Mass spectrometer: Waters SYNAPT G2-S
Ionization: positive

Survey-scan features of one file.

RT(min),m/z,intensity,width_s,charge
12.34,217.155,4.6e2,6,-
12.34,278.173,3.9e2,4,-
12.34,720.895,3.7e2,3,2
12.34,168.078,3.1e2,6,-
12.34,930.579,3.0e2,3,2
12.34,991.509,2.9e2,3,-
12.34,154.075,2.7e2,6,-
12.34,545.236,2.4e2,6,-
12.34,190.165,2.3e2,3,-
12.34,1154.232,2.2e2,3,2
12.35,236.131,5.3e2,7,-
12.35,152.061,4.8e2,6,-
12.35,468.211,4.6e2,4,-
12.35,149.131,4.6e2,6,-
12.35,191.142,4.2e2,4,-
12.35,1144.243,3.6e2,3,2
12.35,167.083,2.6e2,6,-
12.35,145.063,2.3e2,2,-
12.35,517.247,2.3e2,3,-
12.35,208.120,2.3e2,2,-
12.36,452.242,4.8e2,3,-
12.36,227.177,4.8e2,7,1
12.36,988.514,4.8e2,6,1
12.36,278.171,4.6e2,5,-
12.36,227.127,4.3e2,2,-
12.36,1143.257,4.1e2,3,2
12.36,250.141,3.9e2,2,-
12.36,470.248,3.7e2,4,-
12.36,920.086,3.3e2,2,-
12.36,279.207,3.2e2,5,-
12.36,162.134,3.1e2,1,-
12.36,215.140,2.8e2,6,-
12.36,311.235,2.6e2,3,-
12.36,255.207,2.5e2,7,-
12.36,540.204,2.2e2,7,-
12.36,305.189,2.2e2,3,-
12.36,253.193,2.2e2,6,-
12.36,470.253,4.8e2,6,-
12.36,927.585,4.7e2,2,-
12.36,929.582,4.6e2,2,2
12.36,959.552,4.3e2,2,1
12.36,712.913,4.3e2,2,2
12.36,1026.489,4.2e2,5,-
12.36,439.211,4.1e2,5,1
12.36,320.217,3.8e2,5,-
12.36,460.281,3.7e2,6,-
12.36,945.546,3.6e2,2,-
12.36,415.159,3.4e2,1,-
12.36,924.609,3.4e2,3,-
12.36,231.171,3.1e2,6,-
12.36,413.287,3.1e2,4,-
12.36,917.641,3.0e2,4,-
12.36,720.400,2.6e2,4,2
12.36,1151.734,2.3e2,3,-
12.36,923.582,5.1e2,1,-
12.36,226.141,5.1e2,6,-
12.36,265.191,4.5e2,3,-
12.36,456.321,4.2e2,6,-
12.36,306.202,3.9e2,6,-
12.36,974.519,3.6e2,3,1
12.36,488.763,3.6e2,1,-
12.36,250.143,3.6e2,1,-
12.36,990.497,3.5e2,3,-
12.36,107.085,3.3e2,7,-
12.36,207.617,3.3e2,3,-
12.36,91.054,3.1e2,6,-
12.36,240.156,3.0e2,3,-
12.36,116.060,2.6e2,6,-
12.36,239.180,2.4e2,3,-
12.37,229.193,4.8e2,5,-
12.37,243.172,4.5e2,4,-
12.37,1024.485,3.6e2,4,-
12.37,203.141,3.3e2,6,-
12.37,212.126,3.1e2,6,-
12.37,963.531,2.5e2,3,-
12.37,196.122,2.4e2,4,-
12.37,927.088,2.2e2,1,-
12.37,131.083,4.7e2,2,-
12.37,483.220,4.6e2,2,-
12.37,468.215,4.2e2,2,-
12.37,476.268,3.8e2,5,-
12.37,226.142,3.4e2,4,-
12.37,454.287,3.1e2,6,-
12.37,541.203,2.5e2,3,-
12.37,280.189,2.4e2,4,-
12.37,451.777,2.4e2,2,-
12.37,701.933,4.1e2,1,2
12.37,505.240,3.2e2,3,-
12.37,943.580,3.2e2,4,-
12.37,1026.471,2.9e2,2,-
12.37,415.051,2.5e2,6,-
12.38,129.070,3.8e2,2,-
12.38,456.327,3.1e2,2,-
12.38,224.126,2.5e2,5,-
12.38,539.200,5.3e2,7,1
12.39,355.258,3.0e2,2,-
12.39,539.208,2.4e2,4,-
12.39,510.251,2.8e2,9,-
12.40,126.970,3.5e2,9,-
12.40,172.975,2.5e2,3,-
12.41,546.215,2.2e2,4,-
12.41,142.965,2.2e2,7,-
12.44,127.978,2.6e2,3,-
12.44,133.926,2.3e2,3,-
12.45,115.957,3.9e2,4,-
12.45,411.016,3.4e2,2,-
12.47,141.956,2.6e2,1,-
12.47,103.955,2.2e2,1,-
12.47,464.276,4.2e2,3,1
12.47,133.928,2.9e2,2,-
12.48,171.147,4.2e2,1,-
12.48,131.928,2.7e2,7,-
12.48,199.180,2.1e2,1,-
12.49,240.229,3.0e2,2,-
12.49,100.956,3.3e2,8,-
12.49,472.302,3.1e2,2,-
12.50,412.279,3.6e2,1,-
12.50,430.289,2.2e2,3,-
12.51,125.986,3.8e2,1,-
12.51,412.284,2.4e2,3,-
12.51,430.294,2.3e2,2,-
12.52,97.968,4.2e2,2,-
12.52,126.971,3.0e2,4,-
12.52,141.956,3.2e2,1,-
12.52,104.008,3.4e2,1,-
12.53,98.961,5.0e2,12,-
12.55,125.984,2.8e2,2,-
12.55,97.967,3.0e2,2,-
12.56,97.969,4.8e2,3,-
12.56,100.956,3.0e2,4,-
12.56,141.957,2.8e2,2,-
12.57,139.986,4.5e2,2,-
12.57,142.966,2.9e2,2,-
12.57,279.090,4.4e2,8,-
12.58,125.987,3.2e2,1,-
12.59,131.949,2.1e2,2,-
12.59,415.295,3.3e2,3,-
12.60,99.512,2.2e2,1,-
12.60,240.229,2.7e2,8,-
12.61,97.969,4.4e2,2,-
12.61,131.929,3.1e2,2,-
12.62,142.964,2.5e2,5,-
12.62,414.289,2.6e2,2,-
12.62,464.271,2.6e2,2,-
12.62,136.061,2.3e2,1,-
12.63,171.147,3.3e2,4,-
12.67,100.956,2.4e2,5,-
12.68,141.957,2.2e2,6,-
12.69,142.968,2.7e2,1,-
12.69,135.925,2.2e2,1,-
12.70,415.296,2.2e2,1,-
12.73,104.008,3.3e2,4,-
12.73,103.954,2.5e2,3,-
12.74,171.148,2.9e2,1,-
12.74,99.511,2.4e2,1,-
12.75,98.962,4.8e2,1,-
12.75,141.982,2.4e2,3,-
12.75,312.322,2.2e2,5,-
12.76,139.989,2.3e2,1,-
12.77,279.089,4.2e2,3,-
12.77,125.985,4.7e2,1,-
12.78,97.968,3.8e2,2,-
12.78,142.965,2.4e2,2,-
12.78,244.261,2.2e2,5,-
12.79,319.952,3.0e2,1,-
12.79,464.276,3.4e2,2,-
12.79,172.975,2.3e2,4,-
12.80,131.929,2.5e2,2,-
12.80,114.971,2.1e2,2,-
12.80,411.013,2.3e2,1,-
12.81,100.956,2.7e2,2,-
12.81,126.970,4.0e2,1,-
12.83,131.929,2.6e2,7,-
12.83,142.965,2.1e2,2,-
12.84,312.320,2.4e2,1,-
12.84,141.957,2.8e2,2,-
12.86,414.297,4.2e2,4,1
12.86,171.149,2.9e2,3,-
12.92,97.968,3.9e2,4,-
12.92,139.987,4.7e2,6,-
12.93,133.928,3.1e2,3,-
12.94,131.949,2.5e2,1,-
12.95,131.929,3.0e2,2,-
12.96,414.295,2.5e2,3,-
12.97,272.254,3.0e2,2,-
12.97,312.320,2.3e2,2,-
12.98,312.324,3.0e2,3,-
13.00,171.147,3.1e2,2,-
13.01,97.968,3.7e2,4,-
13.02,125.986,2.4e2,2,-
13.02,125.985,2.9e2,3,-
13.02,133.928,4.3e2,1,-
13.02,240.230,2.1e2,2,-
13.03,142.965,2.3e2,2,-
13.03,217.104,2.2e2,1,-
13.06,194.116,2.2e2,1,-
13.06,279.089,3.3e2,6,-
13.07,104.007,4.1e2,1,-
13.07,171.147,3.6e2,4,-
13.07,464.278,3.4e2,1,-
13.11,171.149,2.6e2,2,-
13.11,228.265,2.1e2,3,-
13.11,272.256,2.2e2,4,-
13.12,126.970,3.1e2,2,-
13.12,133.926,2.8e2,3,-
13.12,141.982,2.6e2,4,-
13.12,131.929,3.3e2,3,-
13.13,414.297,3.0e2,2,-
13.13,141.957,2.9e2,1,-
13.13,100.956,2.3e2,5,-
13.14,228.266,2.5e2,2,-
13.15,230.244,3.1e2,2,-
13.16,228.266,2.8e2,1,-
13.17,279.090,4.1e2,2,-
13.17,312.320,3.1e2,1,-
13.17,464.278,2.7e2,6,-
13.17,214.915,2.2e2,1,-
13.18,136.061,2.6e2,1,-
13.19,125.985,3.9e2,1,-
13.19,171.147,2.1e2,2,-
13.20,174.990,2.6e2,1,-
13.20,377.258,3.8e2,3,-
13.20,172.975,2.2e2,7,-
13.21,228.268,2.8e2,1,-
13.22,250.999,2.3e2,2,-
13.23,279.091,3.8e2,2,-
13.23,171.147,3.0e2,3,-
13.24,231.249,3.1e2,2,-
13.25,288.285,3.9e2,4,-
13.26,142.964,2.7e2,2,-
13.27,464.276,3.6e2,5,-
13.27,126.971,4.0e2,2,-
13.27,279.087,3.8e2,4,-
13.29,115.957,2.7e2,2,-
13.30,125.985,3.3e2,6,-
13.30,104.008,3.0e2,4,-
13.33,141.982,2.1e2,4,-
13.35,279.090,4.3e2,5,-
13.35,100.956,2.7e2,4,-
13.36,139.987,4.2e2,8,-
13.39,125.985,3.8e2,2,-
13.40,104.007,3.0e2,2,-
13.41,126.970,3.6e2,2,-
13.41,464.273,2.5e2,2,1
13.41,133.930,2.1e2,1,-
13.41,100.956,2.6e2,1,-
13.42,115.956,3.3e2,1,-
13.42,383.237,2.5e2,1,-
13.44,230.244,3.3e2,1,-
13.45,97.968,4.1e2,3,-
13.46,171.148,2.8e2,1,-
13.46,230.245,3.5e2,2,-
13.46,133.928,2.7e2,3,-
13.46,172.975,2.5e2,3,-
13.47,126.970,3.1e2,4,-
13.47,133.929,2.7e2,1,-
13.47,429.222,2.1e2,1,-
13.47,312.321,3.0e2,2,-
13.48,97.968,3.6e2,2,-
13.48,411.016,2.6e2,1,-
13.50,337.249,4.1e2,1,-
13.50,171.146,3.6e2,2,-
13.50,374.272,2.2e2,2,-
13.51,304.280,2.7e2,2,-
13.51,464.275,2.5e2,1,-
13.55,312.324,2.4e2,4,-
13.56,100.956,3.1e2,1,-
13.56,170.095,2.3e2,3,-
13.57,142.965,2.3e2,5,-
13.57,104.008,3.7e2,1,-
13.57,139.987,4.7e2,7,-
13.58,141.957,2.8e2,4,-
13.58,171.148,2.9e2,2,-
13.58,100.956,2.1e2,2,-
13.60,350.249,2.2e2,1,-
13.60,126.970,4.6e2,1,-
13.61,104.008,3.1e2,1,-
13.62,172.977,2.3e2,1,-
13.62,312.323,3.3e2,5,-
13.62,72.937,2.3e2,2,-
13.63,97.967,5.3e2,1,-
13.64,131.929,3.2e2,2,-
13.64,141.982,3.2e2,1,-
13.64,230.244,2.6e2,4,-
13.64,100.956,2.4e2,2,-
13.64,102.012,2.2e2,1,-
13.65,97.968,3.4e2,4,-
13.66,411.012,2.6e2,2,-
13.67,104.008,3.3e2,1,-
13.67,171.146,2.5e2,2,-
13.69,133.929,2.6e2,2,-
13.71,141.982,2.1e2,6,-
13.71,99.511,2.1e2,1,-
13.72,279.089,4.2e2,1,-
13.72,230.245,2.1e2,5,-
13.74,142.965,2.9e2,2,-
13.77,312.326,2.8e2,3,-
13.81,104.008,3.0e2,4,-
13.81,350.250,2.2e2,2,-
13.82,464.277,2.7e2,1,-
13.82,279.092,4.0e2,1,-
13.83,230.244,2.6e2,2,-
13.83,194.117,2.5e2,1,-
13.84,171.148,2.5e2,5,-
13.85,97.968,4.3e2,4,-
13.85,100.956,2.3e2,1,-
13.86,355.259,4.6e2,1,-
13.87,312.322,3.1e2,4,-
13.87,464.273,2.2e2,2,-
13.88,98.961,3.2e2,2,-
13.88,131.929,2.3e2,4,-
13.88,133.929,4.1e2,2,-
13.89,102.012,2.2e2,1,-
13.91,115.957,3.3e2,1,-
13.91,141.957,2.6e2,3,-
13.93,185.882,2.5e2,1,-
13.93,194.115,2.6e2,2,-
13.94,135.925,2.1e2,2,-
13.95,104.009,3.6e2,3,-
14.02,312.322,4.2e2,1,-
14.02,171.147,2.7e2,7,-
14.03,194.115,2.9e2,3,-
14.05,280.093,2.2e2,2,-
14.06,104.008,2.8e2,1,-
14.07,170.094,2.2e2,1,-
14.08,279.090,5.3e2,5,-
14.09,133.928,2.2e2,7,-
14.11,133.929,2.1e2,2,-
14.11,312.326,2.6e2,1,-
14.12,99.512,2.3e2,1,-
14.13,170.094,3.3e2,1,-
14.15,100.956,2.4e2,3,-
14.15,100.957,2.4e2,2,-
14.16,133.929,3.9e2,2,-
14.16,125.985,3.6e2,3,-
14.17,171.148,2.2e2,4,-
14.18,126.970,4.0e2,1,-
14.19,115.957,3.3e2,5,-
14.22,194.114,2.9e2,1,-
14.22,312.323,3.3e2,2,-
14.23,104.008,4.1e2,1,-
14.23,350.247,2.3e2,2,-
14.25,171.148,2.2e2,2,-
14.27,126.971,3.4e2,1,-
14.27,319.949,2.3e2,1,-
14.32,100.956,2.4e2,5,-
14.32,411.014,2.4e2,3,-
14.33,126.970,3.8e2,1,-
14.34,133.928,2.7e2,5,-
14.35,171.146,2.7e2,1,-
14.36,113.963,4.2e2,3,-
14.37,99.968,2.1e2,2,-
14.38,279.089,4.0e2,2,-
14.40,135.925,2.7e2,1,-
14.40,141.982,2.2e2,5,-
14.40,350.249,2.2e2,4,-
14.40,142.965,2.8e2,1,-
14.44,173.078,2.5e2,3,-
14.45,141.957,2.5e2,2,-
14.46,104.008,3.1e2,2,-
14.46,141.982,2.1e2,1,-
14.46,133.930,2.4e2,2,-
14.46,235.165,2.4e2,2,-
14.47,171.147,3.1e2,6,-
14.47,72.937,2.5e2,2,-
14.49,279.090,5.1e2,3,-
14.49,126.969,2.4e2,2,-
14.52,125.986,3.8e2,3,-
14.54,437.187,3.5e2,4,-
14.55,115.956,2.4e2,2,-
14.56,187.146,3.2e2,2,-
14.57,97.968,4.3e2,1,-
14.57,171.147,3.1e2,2,-
14.57,120.088,2.6e2,3,-
14.57,438.191,2.5e2,2,-
14.58,437.195,2.3e2,2,-
14.59,133.928,2.5e2,2,-
14.59,453.161,4.5e2,4,-
14.59,131.929,2.6e2,8,-
14.59,355.260,3.1e2,3,1
14.59,172.975,2.2e2,1,-
14.60,355.256,3.1e2,5,1
14.60,98.961,5.3e2,19,-
14.60,141.982,2.4e2,2,-
14.60,313.321,2.2e2,2,-
14.61,245.148,3.2e2,5,-
14.62,124.086,2.2e2,2,-
14.62,495.224,2.5e2,4,-
14.68,115.956,3.0e2,2,-
14.69,214.914,2.4e2,1,-
14.70,104.009,2.8e2,2,-
14.71,268.261,4.9e2,3,1
14.71,186.182,2.7e2,1,-
14.72,100.955,3.4e2,4,-
14.72,142.964,2.6e2,2,-
14.73,115.956,2.7e2,2,-
14.75,97.968,3.4e2,4,-
14.75,245.147,2.8e2,5,-
14.75,171.148,2.5e2,4,-
14.75,133.063,2.4e2,2,-
